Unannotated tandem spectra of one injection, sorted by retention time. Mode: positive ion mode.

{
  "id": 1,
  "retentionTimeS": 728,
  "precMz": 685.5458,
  "mz": [683.514,682.515,641.402,596.460,539.491,355.076,307.280,228.950,200.123,184.074,184.011,157.113,125.000,101.100],
  "intensity": [56,17,7,7,7,11,6,6,10,100,6,7,20,6]
}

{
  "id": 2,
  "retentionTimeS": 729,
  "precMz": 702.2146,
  "mz": [446.121,445.122,429.086,373.098,372.105,371.102,359.026,355.072,299.063,297.081,266.998,225.047,223.065,184.076],
  "intensity": [31,43,38,26,34,100,42,76,69,24,26,43,46,55]
}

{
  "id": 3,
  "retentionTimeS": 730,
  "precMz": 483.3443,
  "mz": [483.346,481.407,481.376,481.262,480.339,468.326,437.352,436.303,339.209,257.221,217.051,211.203,204.078,168.979],
  "intensity": [100,9,10,10,8,18,12,7,8,7,7,8,10,7]
}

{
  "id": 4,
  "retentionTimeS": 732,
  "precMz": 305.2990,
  "mz": [305.298,251.205,237.155,189.209,176.161,161.135,159.121,140.077,135.095,113.060,109.100,109.075,95.085,92.058],
  "intensity": [100,8,9,10,7,12,8,10,9,14,9,14,8,6]
}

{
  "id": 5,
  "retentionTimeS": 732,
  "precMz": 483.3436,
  "mz": [483.344,481.395,481.364,481.278,468.311,437.353,327.105,243.195,235.057,161.142,156.145,155.987,142.117,97.062],
  "intensity": [100,7,11,7,8,7,7,8,7,11,8,9,7,7]
}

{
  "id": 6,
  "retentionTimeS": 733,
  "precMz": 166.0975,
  "mz": [166.101,150.073,148.087,124.086,123.092,123.038,122.069,121.086,121.070,120.081,120.068],
  "intensity": [100,10,7,17,8,7,7,8,9,8,9]
}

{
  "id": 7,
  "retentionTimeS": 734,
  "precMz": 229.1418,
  "mz": [229.142,206.988,204.998,173.110,156.174,148.093,145.960,115.948],
  "intensity": [100,6,5,5,6,6,8,9]
}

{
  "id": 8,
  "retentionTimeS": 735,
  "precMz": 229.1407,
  "mz": [229.141,190.106,184.884,169.057,165.967,163.969,150.074,149.069,148.084,129.972,124.085],
  "intensity": [100,8,8,5,5,12,18,8,11,7,9]
}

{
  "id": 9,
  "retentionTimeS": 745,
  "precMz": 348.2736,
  "mz": [348.272,346.267,346.218,338.681,337.722,326.217,314.276,226.116,213.096,213.043,146.106,122.107,106.064,95.048],
  "intensity": [12,10,13,9,14,31,9,9,13,13,9,9,100,10]
}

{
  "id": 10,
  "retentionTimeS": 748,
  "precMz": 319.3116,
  "mz": [319.314,304.293,302.269,282.283,279.144,277.133,196.085,161.030,150.133,123.092],
  "intensity": [100,6,5,5,6,7,4,4,8,5]
}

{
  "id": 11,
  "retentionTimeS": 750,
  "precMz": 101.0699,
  "mz": [101.069,89.003],
  "intensity": [100,14]
}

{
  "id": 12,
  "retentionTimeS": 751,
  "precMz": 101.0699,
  "mz": [101.070,98.005],
  "intensity": [100,7]
}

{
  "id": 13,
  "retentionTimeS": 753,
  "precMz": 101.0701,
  "mz": [101.070,88.002],
  "intensity": [100,7]
}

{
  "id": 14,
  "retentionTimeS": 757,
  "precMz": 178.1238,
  "mz": [178.120,120.051,119.048],
  "intensity": [100,11,39]
}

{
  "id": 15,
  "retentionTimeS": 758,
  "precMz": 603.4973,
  "mz": [603.490,601.536,601.479,600.465,588.514,587.503,586.498,585.494,490.392,489.393,425.339,389.340,307.264,279.238],
  "intensity": [100,26,61,82,24,51,24,41,32,95,41,44,35,36]
}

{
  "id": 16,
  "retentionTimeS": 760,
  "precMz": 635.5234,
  "mz": [635.517,633.507,633.460,633.406,632.493,544.488,543.482,526.473,525.472,443.386,355.264,308.271,279.236,145.101],
  "intensity": [52,73,36,32,65,23,34,31,100,20,20,22,28,22]
}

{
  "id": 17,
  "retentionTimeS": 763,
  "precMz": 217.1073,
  "mz": [192.967,175.098,174.956,133.917],
  "intensity": [27,36,100,29]
}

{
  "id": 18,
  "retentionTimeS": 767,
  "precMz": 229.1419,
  "mz": [229.141,211.127,206.004,189.113,188.113,185.117,184.890,180.859,172.090,168.980,163.101,135.043,119.976],
  "intensity": [100,8,9,10,5,11,8,10,8,8,8,10,6]
}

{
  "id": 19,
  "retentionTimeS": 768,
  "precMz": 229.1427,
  "mz": [229.143,201.080,189.113,186.117,172.089,168.177,163.962,148.088,147.872,146.962,142.987,117.948],
  "intensity": [100,9,22,9,10,9,17,20,12,11,15,7]
}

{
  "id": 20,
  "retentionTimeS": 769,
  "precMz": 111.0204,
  "mz": [101.018,98.007,97.010,89.003,88.004],
  "intensity": [33,29,100,39,43]
}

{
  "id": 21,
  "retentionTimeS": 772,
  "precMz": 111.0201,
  "mz": [111.022,109.017,106.012,101.011,100.997,100.013,97.008,79.000],
  "intensity": [37,38,25,55,23,40,100,57]
}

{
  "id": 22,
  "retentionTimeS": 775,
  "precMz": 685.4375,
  "mz": [685.436,683.689,683.521,683.456,682.520,682.142,681.504,655.469,523.479,496.264,419.210,373.302,307.267,120.967],
  "intensity": [100,3,21,6,8,4,5,3,3,4,3,3,3,5]
}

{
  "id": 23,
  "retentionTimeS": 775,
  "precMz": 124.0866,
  "mz": [124.087,83.059],
  "intensity": [100,1]
}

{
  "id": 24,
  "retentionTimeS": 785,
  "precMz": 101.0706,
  "mz": [101.158,101.070,100.492,100.074],
  "intensity": [10,100,6,7]
}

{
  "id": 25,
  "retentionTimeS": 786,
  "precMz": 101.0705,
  "mz": [101.071,100.509],
  "intensity": [100,14]
}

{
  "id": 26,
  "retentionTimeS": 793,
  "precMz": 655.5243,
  "mz": [655.532,653.511,652.515,638.510,637.515,413.296,395.274,346.244,330.263,326.269,308.257,280.266,251.237,167.145],
  "intensity": [53,100,10,7,30,10,7,7,7,10,20,7,20,7]
}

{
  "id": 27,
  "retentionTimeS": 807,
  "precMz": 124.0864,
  "mz": [124.086,96.079],
  "intensity": [100,1]
}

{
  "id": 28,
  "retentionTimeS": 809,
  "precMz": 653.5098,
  "mz": [653.511,651.595,651.493,650.627,650.490,649.569,642.435,347.250,346.249,346.215,344.232,315.277,247.168,111.090],
  "intensity": [100,6,74,4,6,3,3,6,12,7,10,4,4,3]
}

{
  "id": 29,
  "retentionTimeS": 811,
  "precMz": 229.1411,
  "mz": [229.142,215.118,213.113,211.129,189.119,182.987,181.968,163.956,148.086,147.091,142.994,119.961],
  "intensity": [100,8,7,10,11,9,8,7,5,9,6,4]
}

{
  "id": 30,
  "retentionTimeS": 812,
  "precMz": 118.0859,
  "mz": [118.086,117.974,116.971],
  "intensity": [100,12,4]
}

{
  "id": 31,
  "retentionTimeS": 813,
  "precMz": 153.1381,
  "mz": [153.138,110.850],
  "intensity": [100,10]
}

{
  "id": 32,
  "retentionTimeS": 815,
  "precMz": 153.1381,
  "mz": [153.138,95.001],
  "intensity": [100,6]
}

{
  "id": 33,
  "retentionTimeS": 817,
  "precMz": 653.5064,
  "mz": [653.509,651.495,650.480,635.489,551.561,346.247,344.233,330.246,290.182,287.266,244.169,187.119,170.968,101.070],
  "intensity": [100,80,7,3,3,6,7,5,4,3,4,3,5,6]
}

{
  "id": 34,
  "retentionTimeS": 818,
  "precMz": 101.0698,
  "mz": [101.070,81.855],
  "intensity": [100,2]
}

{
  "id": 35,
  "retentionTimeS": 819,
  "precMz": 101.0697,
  "mz": [101.070,100.076],
  "intensity": [100,13]
}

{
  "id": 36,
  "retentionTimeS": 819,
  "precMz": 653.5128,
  "mz": [653.509,651.889,651.563,651.492,477.434,468.813,421.448,344.232,281.255,263.203,234.161,217.087,179.110,121.090],
  "intensity": [100,5,3,66,3,3,4,18,4,3,4,4,3,3]
}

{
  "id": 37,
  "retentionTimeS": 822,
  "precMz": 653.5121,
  "mz": [653.512,651.495,651.393,650.647,650.541,618.588,436.374,346.245,346.203,344.227,330.252,287.171,277.178,177.120],
  "intensity": [100,61,3,3,4,3,3,6,3,10,3,3,3,3]
}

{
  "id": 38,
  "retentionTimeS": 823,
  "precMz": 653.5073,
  "mz": [653.510,651.497,650.634,634.534,632.647,350.221,348.259,347.247,346.247,345.242,344.233,287.165,275.161,171.111],
  "intensity": [100,47,3,3,3,3,3,3,5,5,5,5,6,3]
}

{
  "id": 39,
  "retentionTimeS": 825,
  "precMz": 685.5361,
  "mz": [685.531,683.516,683.449,668.650,629.431,568.493,445.361,334.221,311.311,264.271,176.105,133.102,118.083,101.068],
  "intensity": [100,18,11,4,4,4,5,4,6,3,4,4,4,10]
}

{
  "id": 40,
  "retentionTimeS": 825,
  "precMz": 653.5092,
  "mz": [653.511,651.686,651.498,651.426,651.347,609.430,347.249,346.252,345.248,344.228,307.259,289.176,175.107,151.150],
  "intensity": [100,3,32,4,3,5,3,3,2,4,5,2,2,2]
}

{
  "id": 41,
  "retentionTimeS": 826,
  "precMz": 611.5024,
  "mz": [611.496,609.483,609.425,609.359,608.635,608.424,595.499,593.490,590.529,370.243,331.269,330.256,263.165,174.137],
  "intensity": [97,68,62,6,6,100,7,5,5,9,5,13,14,5]
}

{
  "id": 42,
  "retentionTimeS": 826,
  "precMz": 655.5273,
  "mz": [655.524,653.511,653.411,652.495,652.437,587.442,348.263,346.248,345.236,344.240,330.255,276.165,259.203,248.169],
  "intensity": [98,100,4,9,3,4,5,10,4,3,4,3,4,3]
}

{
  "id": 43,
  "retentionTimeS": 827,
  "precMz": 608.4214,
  "mz": [608.422,606.442,605.522,605.448,588.506,565.632,459.390,330.255,269.303,266.279,263.165,225.137,123.100,101.077],
  "intensity": [100,5,8,10,4,3,4,6,4,3,4,4,3,4]
}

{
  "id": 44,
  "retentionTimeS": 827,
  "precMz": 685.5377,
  "mz": [685.534,683.945,683.520,683.449,682.540,654.538,585.450,546.420,530.375,282.138,281.161,263.159,102.069,101.070],
  "intensity": [100,4,11,3,3,3,3,3,5,3,2,7,4,20]
}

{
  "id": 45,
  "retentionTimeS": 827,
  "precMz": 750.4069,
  "mz": [748.522,747.513,746.513,713.376,712.383,711.385,711.316,710.382,709.383,694.349,693.345,609.522,387.209,385.278],
  "intensity": [7,13,11,5,20,40,5,52,100,7,11,8,7,5]
}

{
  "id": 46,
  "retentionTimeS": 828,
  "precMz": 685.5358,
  "mz": [685.534,683.528,682.549,586.446,553.502,504.510,486.356,300.240,291.219,263.165,102.123,101.071,101.049,83.048],
  "intensity": [100,11,5,4,3,3,3,3,3,4,3,31,3,3]
}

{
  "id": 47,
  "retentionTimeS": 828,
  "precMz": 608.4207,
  "mz": [608.420,605.427,591.623,588.589,573.522,537.395,505.436,449.385,370.234,330.247,302.219,287.278,284.307,268.298],
  "intensity": [100,20,8,8,8,8,8,7,7,17,9,7,7,7]
}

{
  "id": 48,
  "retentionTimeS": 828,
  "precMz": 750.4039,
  "mz": [748.505,747.510,746.523,713.389,712.385,711.380,710.382,709.380,704.474,703.456,695.346,694.356,693.348,431.122],
  "intensity": [6,12,4,4,15,44,37,100,3,4,4,4,7,4]
}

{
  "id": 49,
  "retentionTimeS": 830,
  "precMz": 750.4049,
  "mz": [747.511,746.517,713.381,712.382,711.381,710.382,710.293,709.380,703.457,695.352,693.343,653.322,609.512,487.189],
  "intensity": [8,7,4,21,49,42,3,100,4,6,11,3,3,3]
}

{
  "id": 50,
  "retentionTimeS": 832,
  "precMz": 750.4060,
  "mz": [748.520,747.520,746.509,713.377,712.379,711.380,711.266,710.379,709.378,704.469,695.349,694.349,693.345,653.318],
  "intensity": [4,7,6,4,16,42,3,35,100,3,7,4,14,6]
}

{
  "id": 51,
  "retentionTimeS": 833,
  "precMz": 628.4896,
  "mz": [626.511,626.467,626.398,625.476,625.394,590.457,562.515,561.500,560.503,560.378,474.310,324.203,267.134,226.151],
  "intensity": [5,6,5,10,9,6,9,28,100,7,5,11,10,5]
}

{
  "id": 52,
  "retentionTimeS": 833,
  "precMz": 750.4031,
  "mz": [748.518,747.509,746.508,713.381,712.385,711.380,710.381,709.381,695.353,694.349,693.347,653.318,361.276,164.009],
  "intensity": [2,5,6,3,19,38,34,100,8,6,7,2,3,3]
}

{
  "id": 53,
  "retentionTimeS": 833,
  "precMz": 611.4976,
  "mz": [611.499,609.638,609.484,608.422,602.578,591.534,511.405,497.398,340.358,288.260,269.236,263.162,121.099,83.082],
  "intensity": [100,3,26,7,3,3,3,3,3,2,3,9,2,3]
}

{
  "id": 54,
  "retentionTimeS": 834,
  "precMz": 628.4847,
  "mz": [626.426,626.391,625.564,563.393,562.508,561.505,560.498,501.167,484.300,324.208,323.196,322.778,267.136,90.974],
  "intensity": [8,10,6,6,9,37,100,8,7,8,9,6,12,6]
}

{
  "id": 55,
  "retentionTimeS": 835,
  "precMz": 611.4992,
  "mz": [611.500,609.484,609.414,609.331,608.635,608.548,608.468,591.511,590.525,573.527,567.445,471.390,268.942,263.160],
  "intensity": [100,38,4,2,3,4,4,3,2,2,3,2,2,6]
}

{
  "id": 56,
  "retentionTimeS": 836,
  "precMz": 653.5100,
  "mz": [653.511,651.500,650.475,632.630,349.269,348.258,347.244,346.248,308.268,307.262,289.178,259.201,248.171,247.169],
  "intensity": [100,5,1,1,1,2,1,6,1,2,2,1,1,3]
}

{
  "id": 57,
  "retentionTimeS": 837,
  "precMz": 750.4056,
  "mz": [748.519,747.508,746.508,712.379,711.381,710.381,709.380,696.349,695.347,694.344,693.347,653.321,606.499,361.267],
  "intensity": [5,8,8,18,42,43,100,3,6,4,13,3,3,4]
}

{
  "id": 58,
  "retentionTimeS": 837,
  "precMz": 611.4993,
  "mz": [611.497,609.485,608.616,608.561,608.488,596.519,591.516,545.482,511.399,413.250,335.311,331.277,309.084,168.182],
  "intensity": [100,61,5,4,9,4,4,4,6,4,4,4,4,5]
}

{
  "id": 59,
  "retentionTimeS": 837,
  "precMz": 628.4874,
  "mz": [626.456,625.563,625.481,625.392,589.459,562.516,561.507,560.499,560.432,517.442,324.206,323.198,264.275,133.098],
  "intensity": [10,8,9,10,9,8,30,100,6,7,8,7,6,7]
}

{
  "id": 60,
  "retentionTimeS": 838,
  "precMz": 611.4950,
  "mz": [611.496,609.637,609.480,609.338,608.636,608.466,595.505,567.486,542.450,511.413,463.420,445.224,224.997,127.114],
  "intensity": [100,5,79,7,5,5,7,5,5,5,5,5,5,5]
}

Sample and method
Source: Mus musculus
MS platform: maXis
Sample: treatment: high-fat diet; genotype: Iga knockout; method: reverse phase C18, ESI positive, maXis Impact HD; health: obese no IgA; material: feces; strain: C57Bl/6; antibiotics: none; time: 11 months; extract: ethanol-water (9:1)
Project: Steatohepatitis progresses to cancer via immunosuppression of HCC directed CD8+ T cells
